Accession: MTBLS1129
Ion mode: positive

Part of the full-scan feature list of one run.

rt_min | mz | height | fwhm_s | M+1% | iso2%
2.34 | 373.000 | 9.9e3 | 2 | 14 | -
2.34 | 447.131 | 9.2e3 | 2 | - | -
2.34 | 145.083 | 9.0e3 | 2 | - | -
2.34 | 284.071 | 8.0e3 | 2 | - | -
2.34 | 302.079 | 7.0e3 | 2 | 13 | -
2.34 | 160.075 | 5.3e3 | 2 | - | -
2.34 | 329.195 | 4.5e3 | 3 | 50 | -
2.34 | 341.013 | 4.1e3 | 2 | - | -
2.34 | 290.056 | 3.9e3 | 2 | - | -
2.34 | 461.251 | 3.7e3 | 3 | 43 | -
2.34 | 622.328 | 9.9e3 | 3 | - | -
2.34 | 498.063 | 5.0e3 | 3 | - | -
2.34 | 273.071 | 4.2e3 | 2 | - | -
2.35 | 622.073 | 6.6e3 | 2 | 96 | -
2.35 | 366.184 | 1.6e4 | 2 | 51 | -
2.35 | 548.773 | 1.2e4 | 2 | 63 | -
2.35 | 590.312 | 9.2e3 | 2 | 12 | -
2.35 | 590.062 | 6.3e3 | 3 | 76 | -
2.35 | 416.252 | 5.4e3 | 2 | - | -
2.35 | 426.737 | 3.8e3 | 2 | - | -
2.36 | 708.362 | 4.5e3 | 2 | 45 | -
2.37 | 386.628 | 2.7e4 | 2 | 33 | -
2.37 | 405.601 | 5.8e3 | 3 | - | -
2.37 | 378.640 | 4.6e3 | 3 | - | -
2.37 | 367.654 | 3.7e3 | 2 | 41 | -
2.38 | 577.261 | 2.1e4 | 2 | 31 | -
2.38 | 410.226 | 4.1e3 | 2 | - | -
2.38 | 441.331 | 1.1e4 | 2 | 27 | -
2.38 | 475.251 | 7.3e3 | 3 | 52 | -
2.38 | 475.502 | 6.9e3 | 3 | - | -
2.38 | 633.332 | 6.2e3 | 3 | 93 | -
2.38 | 218.151 | 4.7e3 | 68 | - | -
2.38 | 379.632 | 4.7e3 | 2 | - | -
2.39 | 114.091 | 5.1e3 | 3 | - | -
2.39 | 682.371 | 4.4e3 | 3 | 73 | -
2.39 | 682.040 | 4.2e3 | 2 | 107 | -
2.39 | 376.170 | 3.7e3 | 3 | - | -
2.39 | 400.972 | 1.9e4 | 2 | 41 | -
2.39 | 401.221 | 1.5e4 | 2 | - | -
2.39 | 281.113 | 1.3e4 | 2 | 15 | -
2.39 | 546.941 | 5.9e3 | 2 | 89 | -
2.39 | 800.930 | 4.2e3 | 2 | 87 | -
2.39 | 274.965 | 3.7e3 | 3 | - | -
2.40 | 490.270 | 4.0e3 | 2 | 104 | -
2.40 | 438.256 | 3.7e3 | 3 | 34 | -
2.40 | 437.261 | 1.9e4 | 2 | 41 | -
2.41 | 692.043 | 4.7e3 | 3 | 113 | -
2.41 | 448.748 | 3.9e3 | 2 | - | -
2.41 | 448.257 | 3.7e3 | 1 | - | -
2.41 | 590.304 | 5.4e3 | 3 | 38 | -
2.42 | 261.143 | 1.9e4 | 2 | - | -
2.42 | 442.557 | 1.6e4 | 3 | 75 | -
2.42 | 630.823 | 6.0e3 | 3 | 62 | -
2.42 | 390.186 | 4.9e3 | 2 | - | -
2.43 | 362.192 | 8.3e3 | 2 | - | -
2.43 | 718.307 | 8.0e3 | 2 | 36 | 17
2.43 | 378.630 | 6.1e3 | 2 | - | -
2.43 | 487.506 | 5.6e3 | 3 | 32 | -
2.43 | 547.622 | 5.6e3 | 2 | - | -
2.43 | 442.561 | 1.4e4 | 3 | 87 | -
2.43 | 487.259 | 5.5e3 | 3 | 65 | -
2.43 | 288.169 | 3.8e3 | 2 | - | -
2.44 | 283.175 | 1.6e4 | 2 | - | -
2.44 | 505.279 | 1.4e4 | 2 | 80 | -
2.44 | 533.866 | 4.9e3 | 2 | - | -
2.44 | 667.078 | 4.0e3 | 2 | - | -
2.44 | 305.158 | 3.3e4 | 3 | 14 | -
2.44 | 686.317 | 1.4e4 | 2 | 53 | 17
2.44 | 362.635 | 7.3e3 | 2 | 35 | -
2.45 | 155.154 | 3.5e4 | 2 | 10 | -
2.45 | 504.935 | 3.8e3 | 3 | - | -
2.46 | 316.210 | 8.9e3 | 2 | 21 | -
2.46 | 418.195 | 3.6e3 | 2 | 32 | -
2.48 | 255.945 | 1.9e4 | 14 | - | -
2.48 | 470.722 | 8.8e3 | 3 | - | -
2.48 | 272.933 | 7.4e3 | 10 | - | -
2.48 | 547.950 | 7.4e3 | 3 | 84 | -
2.48 | 458.916 | 6.2e3 | 2 | - | -
2.48 | 430.885 | 3.9e3 | 3 | 74 | -
2.49 | 301.118 | 1.1e4 | 4 | 15 | -
2.49 | 715.833 | 4.7e3 | 3 | 80 | -
2.49 | 274.965 | 3.7e3 | 34 | - | -
2.49 | 477.560 | 1.2e4 | 2 | 74 | -
2.49 | 384.771 | 1.2e4 | 2 | 40 | -
2.49 | 424.895 | 7.3e3 | 3 | 85 | -
2.49 | 118.122 | 5.4e3 | 37 | - | -
2.49 | 768.536 | 3.8e3 | 2 | 41 | -
2.50 | 520.241 | 1.2e4 | 3 | 82 | -
2.50 | 197.172 | 1.0e4 | 211 | - | -
2.50 | 779.858 | 6.5e3 | 3 | 85 | -
2.50 | 174.021 | 5.2e3 | 2 | - | -
2.50 | 771.872 | 4.4e3 | 3 | 89 | -
2.50 | 760.880 | 1.3e4 | 3 | 88 | -
2.50 | 505.266 | 4.4e3 | 4 | 81 | -
2.51 | 545.871 | 5.1e3 | 2 | - | -
2.51 | 222.147 | 4.9e3 | 2 | - | -
2.51 | 352.220 | 3.8e3 | 2 | - | -
2.51 | 269.126 | 1.1e4 | 2 | - | -
2.51 | 545.667 | 6.4e3 | 2 | - | -
2.52 | 198.941 | 1.6e4 | 1 | - | -
